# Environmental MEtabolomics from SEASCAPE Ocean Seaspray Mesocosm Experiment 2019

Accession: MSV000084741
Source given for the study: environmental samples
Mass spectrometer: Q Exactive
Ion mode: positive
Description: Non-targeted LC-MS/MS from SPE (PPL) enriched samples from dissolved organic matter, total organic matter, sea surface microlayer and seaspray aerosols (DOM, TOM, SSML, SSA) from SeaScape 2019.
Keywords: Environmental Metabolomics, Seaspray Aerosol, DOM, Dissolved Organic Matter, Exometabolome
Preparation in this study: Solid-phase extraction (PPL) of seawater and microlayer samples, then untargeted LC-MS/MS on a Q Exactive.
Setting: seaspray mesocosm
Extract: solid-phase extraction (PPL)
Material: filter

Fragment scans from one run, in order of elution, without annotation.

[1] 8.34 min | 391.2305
m/z	373.219	374.223	391.230
Height	9999	1042	4365

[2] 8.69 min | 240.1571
m/z	106.082	111.080	115.952	126.114	128.892	194.116	208.130	222.112	240.156
Height	228	287	261	308	241	671	306	682	9999

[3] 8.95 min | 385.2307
m/z	171.099	194.115	214.105
Height	1766	9999	5600

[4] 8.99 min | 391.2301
m/z	149.023	373.219	391.230
Height	1041	9999	4460

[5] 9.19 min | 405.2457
m/z	373.219	387.235	405.246
Height	9999	4572	3969

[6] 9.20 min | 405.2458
m/z	373.220	387.235	405.246
Height	9999	3977	3647

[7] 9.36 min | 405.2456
m/z	373.219	387.234	405.245
Height	9999	8422	5663

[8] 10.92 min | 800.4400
m/z	86.096	117.065	127.063	145.060	146.074	153.831	167.932	173.126	179.180	198.112	201.121	205.117	212.139	226.107	235.924	240.132	242.814	283.128	324.152	330.361	342.165	352.150	370.163	437.236	449.026	465.230	743.807	751.736
Height	2307	343	300	622	329	307	310	565	295	6806	323	286	652	6889	283	828	294	4934	603	329	3269	9999	2184	491	320	507	339	314

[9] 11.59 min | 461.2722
m/z	389.251
Height	9999

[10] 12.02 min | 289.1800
m/z	83.049	83.085	107.085	119.085	123.080	125.096	135.080	137.096	145.101	147.080	159.117	163.111	165.091	171.117	173.095	185.132	187.112	189.127	191.107	201.127	205.122	211.149	213.128	229.158	231.137	247.169	271.169	289.181
Height	947	3818	8110	1070	2536	9999	1220	1111	1313	2561	1272	1134	3503	1766	1559	1094	1322	1286	1084	1166	1550	1387	1717	1604	1997	9081	1520	5434

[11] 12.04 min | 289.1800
m/z	83.085	107.085	119.086	123.080	125.096	135.080	145.101	147.081	149.060	153.091	159.117	161.133	163.112	165.091	171.117	173.096	187.112	189.127	191.107	201.128	205.122	213.127	215.144	229.159	231.138	247.169	271.171	289.184
Height	3557	5776	1232	2495	9999	1494	1461	2001	1405	1634	2009	1071	1439	3144	1180	1286	1699	1282	1194	1203	2184	1271	1395	2401	1214	8168	2595	7114

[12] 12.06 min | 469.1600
m/z	51.908	59.992	61.986	90.968	92.964	141.849	151.180	171.099	193.837	214.105	215.107	277.177	278.180	343.399	349.699	387.236	469.160
Height	146	128	171	149	157	152	157	306	221	1013	325	1094	1983	161	170	4123	9999

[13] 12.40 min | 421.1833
m/z	56.933	58.032	82.921	95.084	121.036	121.161	124.006	131.118	149.023	155.932	193.048	210.024	228.119	266.755	281.236	296.828	305.099	308.034	309.701	329.856	337.249	353.170	409.711
Height	423	346	364	376	381	430	416	395	1015	444	686	412	459	406	395	408	9999	410	400	431	456	469	532

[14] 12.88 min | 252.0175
m/z	69.910	102.012	104.142	113.075	146.060	158.096	196.017	197.856	207.029	212.946	229.001	230.999	247.012	249.010
Height	465	533	479	498	643	1337	466	457	564	568	9999	1657	4945	1031

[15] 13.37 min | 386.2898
m/z	95.085	119.085	139.075	145.100	157.085	157.100	159.116	171.116	173.131	175.110	193.121	197.132	199.148	201.126	203.105	213.162	215.143	217.157	219.136	223.147	231.174	233.154	241.158	251.165	259.169	277.178	291.194	368.330
Height	894	424	453	747	432	850	713	460	1581	916	1247	2279	2115	1052	429	1295	2110	812	1184	631	908	9999	1761	2197	5389	736	446	1863

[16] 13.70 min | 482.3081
m/z	185.115	228.120	277.177	278.181	482.310
Height	1009	3047	9999	287	261

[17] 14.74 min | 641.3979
m/z	214.105	276.193	450.282	641.396
Height	3650	3396	9999	1061

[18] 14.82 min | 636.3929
m/z	430.277	431.260	488.281	604.365	636.392
Height	9999	1885	211	3034	2261

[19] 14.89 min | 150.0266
m/z	65.039	66.042	94.036	112.047	121.028	122.032	150.027
Height	55	89	55	77	177	1182	9999

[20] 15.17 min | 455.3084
m/z	185.115	228.120	250.177
Height	1311	4116	9999

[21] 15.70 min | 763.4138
m/z	185.023	214.105	294.992	336.121	450.283
Height	296	2910	211	9999	3335

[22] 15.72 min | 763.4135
m/z	55.948	58.971	59.079	68.922	78.050	136.061	149.023	184.907	198.008	214.104	269.068	336.120	368.407	443.482	450.282	482.302	503.515	529.549	584.400	701.428	723.708
Height	318	334	338	366	348	413	390	367	389	2744	392	9999	398	388	3083	376	402	406	389	370	467

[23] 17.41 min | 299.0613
m/z	67.909	100.075	119.085	141.917	171.116	197.130	199.148	203.918	211.112	225.073	229.141	239.089	239.142	239.180	243.138	248.156	253.158	253.196	271.174	281.133	281.156	281.190	282.053	282.143	285.028
Height	3123	3271	3246	3849	3929	3363	3572	3939	4718	3082	4664	5035	4613	4691	5722	5003	5456	5124	3947	5331	5433	9999	6050	8757	5195

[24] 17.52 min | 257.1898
m/z	81.070	83.085	95.085	109.101	123.117	137.132	141.070	143.085	155.087	157.101	159.117	171.117	173.132	183.117	185.133	187.112	197.133	199.148	201.127	201.164	211.147	215.144	227.179	229.160	229.195	239.144	239.179	257.192
Height	235	221	314	253	361	305	1443	310	262	334	232	1467	9999	1163	565	283	934	232	1920	372	269	365	2986	226	224	606	856	6996

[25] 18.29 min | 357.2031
m/z	82.077	88.075	229.083	357.203
Height	277	787	9999	3881

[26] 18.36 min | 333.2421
m/z	93.069	95.085	107.085	109.064	109.101	119.085	121.101	123.080	133.101	135.080	135.117	137.096	145.101	147.117	149.096	149.132	151.111	159.116	161.132	163.111	167.106	177.127	195.138	199.148	257.190	275.200	315.229	333.240
Height	1219	3689	2499	2507	1082	3217	2578	1409	1348	5595	1533	5087	1359	1669	1433	1424	1244	2164	1396	1147	1091	2481	2236	1434	1377	1312	1437	9999

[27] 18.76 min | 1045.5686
m/z	63.053	81.003	93.012	116.114	127.970	128.064	128.860	136.116	140.856	153.095	167.794	197.976	272.115	300.336	333.669	359.011	374.827	456.353	626.141	631.333	771.426	927.486	951.545	969.552	973.106	977.523	995.534	1013.541
Height	564	582	569	627	637	608	608	620	781	601	640	638	698	647	764	566	674	644	686	687	4973	680	1559	970	643	1099	5952	9999

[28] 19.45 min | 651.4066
m/z	447.292	448.296	651.406
Height	9999	1466	5912

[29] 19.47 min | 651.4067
m/z	447.292	448.296	651.407
Height	9999	1529	6445

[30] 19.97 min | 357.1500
m/z	63.028	64.024	64.027	77.955	112.122	122.991	127.979	137.004	140.903	151.977	239.830	269.931	274.084	311.283	312.932	318.750	357.147
Height	184	168	165	162	211	180	193	211	211	220	179	188	183	280	202	209	9999

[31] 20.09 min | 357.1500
m/z	50.901	66.976	83.085	95.086	109.101	125.886	197.829	236.131	261.764	277.266	296.151	297.850	314.042	315.049	357.147
Height	189	224	245	258	246	232	251	682	261	208	235	230	680	642	9999

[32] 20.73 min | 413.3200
m/z	327.076	328.081	329.083	370.129	371.130	413.324
Height	316	2269	4787	107	385	9999

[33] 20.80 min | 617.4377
m/z	76.962	77.948	86.958	123.110	127.035	129.051	156.813	170.812	180.113	218.019	231.187	234.741	258.754	259.167	319.222	321.201	321.238	351.168	354.956	363.212	381.261	430.827	465.701	483.473	513.387	565.711	617.438
Height	261	221	198	222	612	673	225	223	225	258	230	215	219	846	530	594	2074	214	377	928	8334	246	274	217	546	215	9999

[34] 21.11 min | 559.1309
m/z	74.899	100.904	124.843	135.116	151.976	175.147	176.150	193.158	194.161	225.976	262.909	293.205	307.019	317.107	338.266	339.266	349.195	352.282	353.258	353.280	354.980	369.851	390.206	396.269	411.044	526.368	527.366	559.131
Height	359	362	361	610	385	885	688	1481	707	446	383	1043	362	408	3037	960	411	9999	744	1277	853	371	413	1295	1408	2195	441	7134

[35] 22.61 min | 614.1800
m/z	91.057	93.054	114.072	167.055	169.052	239.095	240.094	241.091	242.092	270.976	285.009	286.008	287.008	288.006	299.062	300.060	301.059	302.058	303.018	303.057	305.017	346.971	357.066	358.067	359.067	420.990	421.993	422.987
Height	9999	2477	1094	3095	2553	3359	1274	3735	1344	1402	1488	1600	3574	1444	2433	1950	4433	1698	1089	1557	2842	1122	4392	1040	2135	1764	1396	1634

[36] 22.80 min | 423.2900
m/z	239.078	240.083	251.081	252.085	253.087	308.153	309.155	310.160	311.166	322.163	323.165	324.168	351.202	352.205	353.214	423.291
Height	298	337	3435	9999	7680	315	1858	3491	2169	234	967	1110	2472	5556	397	1853

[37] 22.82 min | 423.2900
m/z	62.085	100.941	122.960	136.941	141.988	227.088	251.082	252.085	253.087	253.982	308.151	309.155	310.160	311.166	323.163	324.168	351.203	352.205	378.240	423.288
Height	459	424	439	435	472	496	3908	9999	8085	478	460	2805	3657	2398	1459	1640	2939	6327	465	2254

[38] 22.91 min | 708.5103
m/z	227.201	383.138	439.202	495.265	551.328
Height	1359	642	3769	9999	1844

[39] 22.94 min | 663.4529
m/z	327.077	363.172	383.141	439.203	495.265	551.327
Height	549	201	2678	7797	9999	588

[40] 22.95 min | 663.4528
m/z	327.077	383.140	439.203	495.265	551.328
Height	408	2441	7348	9999	663

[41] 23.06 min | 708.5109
m/z	383.140	439.203	495.265	551.328	607.375
Height	604	3488	9999	2264	269

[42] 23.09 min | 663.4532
m/z	60.897	126.878	131.068	144.028	183.988	223.241	249.220	269.997	373.731	383.139	437.899	439.202	495.264	504.046	528.067	551.324
Height	203	248	255	265	251	330	247	244	222	2259	245	7880	9999	279	257	652

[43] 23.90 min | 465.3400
m/z	210.101	239.081	240.084	241.087	251.081	252.085	253.087	254.093	323.170	324.172	336.183	350.199	351.202	352.207	353.212	364.206	365.213	366.216	447.324	465.335
Height	283	1022	2037	1050	4785	9999	6513	287	249	228	241	465	3830	8979	6923	245	1056	1326	236	1719

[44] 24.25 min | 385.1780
m/z	65.931	84.998	122.113	385.180
Height	644	718	773	9999

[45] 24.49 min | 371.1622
m/z	56.054	67.926	89.922	142.938	147.011	166.891	168.818	182.832	227.155	255.084	297.758	311.125	329.193	339.168	371.165
Height	560	444	484	579	559	611	500	489	480	504	544	1260	1327	531	9999

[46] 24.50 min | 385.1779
m/z	54.051	83.958	90.060	92.872	156.072	177.781	227.041	278.156	319.665	368.811	385.178
Height	555	633	555	633	711	614	696	677	818	614	9999

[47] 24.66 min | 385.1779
m/z	51.043	65.015	69.928	71.996	76.008	82.022	117.915	138.054	176.068	186.133	225.023	260.012	329.299	385.179
Height	530	576	533	528	508	537	651	586	582	594	584	610	560	9999

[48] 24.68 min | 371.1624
m/z	62.938	66.959	92.128	98.031	116.128	154.148	243.780	255.082	329.192	371.163
Height	381	374	416	356	414	446	404	457	864	9999

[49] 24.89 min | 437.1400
m/z	116.972	189.021	191.037	203.037	205.052	207.031	208.040	217.052	219.068	221.047	222.055	231.070	232.076	233.083	236.070	245.087	246.091	247.099	249.078	260.107	273.116	274.123	311.151	329.162	334.167	409.119	414.124	432.135
Height	1788	1228	5580	2502	5903	3877	1373	1886	1369	1582	1658	1383	3381	8222	1119	1133	7455	4790	1199	2091	1927	1817	3357	1501	9999	1302	4033	7441

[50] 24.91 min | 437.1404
m/z	116.972	190.015	191.036	203.037	205.016	205.052	207.031	208.040	217.052	219.068	222.055	231.070	232.076	233.083	245.087	246.091	247.099	249.079	260.107	273.116	274.122	311.150	329.163	334.168	409.117	414.125	432.134	433.138
Height	2037	1011	5761	1810	1357	3742	4377	1781	1875	1236	1102	1330	3425	9999	1081	7743	4025	1329	2004	1709	2524	1880	1011	7480	1239	2693	7245	1037

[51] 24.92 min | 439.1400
m/z	118.967	191.017	191.036	193.032	205.031	207.013	207.047	209.027	210.035	219.046	221.063	224.051	233.082	234.071	235.079	246.091	247.079	248.086	249.095	251.074	262.102	275.109	276.118	313.146	336.163	411.115	416.120	434.130
Height	1793	1367	1494	5429	1553	1177	3791	4201	1494	1318	1443	1153	1416	4011	9999	1235	1144	8373	3288	1468	1780	1947	1512	2159	7709	1662	3464	7768

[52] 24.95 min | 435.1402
m/z	91.054	131.085	145.101	178.979	196.990	229.031	267.083	269.099	271.078	302.996	321.007	351.072	361.075	365.073	367.066	369.081	371.096	379.088	387.093	389.108	394.111	405.102	407.118	412.124	430.134	435.140
Height	333	706	247	282	251	379	355	576	279	214	308	662	207	315	883	2035	214	418	392	3408	457	221	9999	4956	2839	457

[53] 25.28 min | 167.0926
m/z	53.928	62.094	79.054	81.044	92.913	93.069	105.033	107.085	121.065	122.071	123.045	124.947	125.082	139.075	139.098	140.081	149.023	149.059	150.066	152.063	167.092
Height	276	295	2810	1049	344	370	337	401	649	6572	298	293	3186	347	4887	699	1743	497	1150	373	9999

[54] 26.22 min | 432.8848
m/z	63.056	64.053	66.004	86.030	98.984	116.994	140.921	149.984	210.949	271.126	421.184
Height	590	538	510	585	9999	1199	550	565	1154	584	590
